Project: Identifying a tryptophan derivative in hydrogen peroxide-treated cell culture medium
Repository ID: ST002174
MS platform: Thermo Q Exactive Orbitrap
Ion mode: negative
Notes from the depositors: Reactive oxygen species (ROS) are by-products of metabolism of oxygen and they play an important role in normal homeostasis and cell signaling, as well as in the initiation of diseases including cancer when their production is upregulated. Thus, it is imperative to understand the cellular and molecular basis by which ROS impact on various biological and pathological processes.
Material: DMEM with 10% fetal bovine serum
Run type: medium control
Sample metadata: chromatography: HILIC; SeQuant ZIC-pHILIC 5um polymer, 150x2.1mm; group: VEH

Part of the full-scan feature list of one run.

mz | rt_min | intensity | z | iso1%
434.8929 | 10.26 | 3.1e4 | - | -
157.0357 | 10.26 | 2.2e4 | - | -
95.0315 | 10.26 | 2.0e4 | - | -
96.9857 | 10.28 | 1.8e5 | - | -
664.1192 | 10.28 | 1.4e5 | 1 | 25
148.8628 | 10.28 | 9.4e4 | - | -
259.9206 | 10.28 | 5.9e4 | - | -
335.9023 | 10.28 | 5.6e4 | - | -
380.9055 | 10.28 | 3.7e4 | - | -
198.9338 | 10.28 | 3.4e4 | - | -
356.9154 | 10.28 | 2.3e4 | - | -
275.9353 | 10.30 | 5.9e4 | - | -
200.9309 | 10.30 | 4.6e4 | - | -
379.9092 | 10.30 | 2.0e4 | - | -
233.9343 | 10.30 | 2.0e4 | - | -
92.9434 | 10.30 | 1.9e4 | - | -
110.8979 | 10.35 | 4.7e4 | - | -
211.0832 | 10.35 | 2.7e4 | - | -
200.9505 | 10.35 | 2.3e4 | - | -
278.9284 | 10.35 | 2.1e4 | - | -
199.9532 | 10.37 | 3.8e4 | - | -
348.8883 | 10.37 | 3.3e4 | - | -
236.9277 | 10.37 | 2.6e4 | - | -
89.0080 | 10.37 | 1.9e4 | - | -
254.9384 | 10.40 | 1.0e5 | - | -
197.9573 | 10.40 | 8.2e4 | - | -
234.9307 | 10.40 | 7.3e4 | - | -
108.9008 | 10.40 | 6.6e4 | - | -
346.8912 | 10.40 | 5.8e4 | - | -
251.9450 | 10.40 | 5.0e4 | - | -
253.9414 | 10.40 | 3.3e4 | - | -
91.0386 | 10.40 | 2.6e4 | - | -
126.9025 | 10.43 | 1.3e5 | - | -
211.0008 | 10.43 | 4.2e4 | - | -
329.4829 | 10.43 | 3.9e4 | - | -
176.9517 | 10.43 | 3.2e4 | - | -
331.4799 | 10.43 | 2.4e4 | - | -
517.9906 | 10.43 | 2.4e4 | - | -
125.9453 | 10.46 | 1.5e5 | - | -
123.9482 | 10.46 | 1.4e5 | - | -
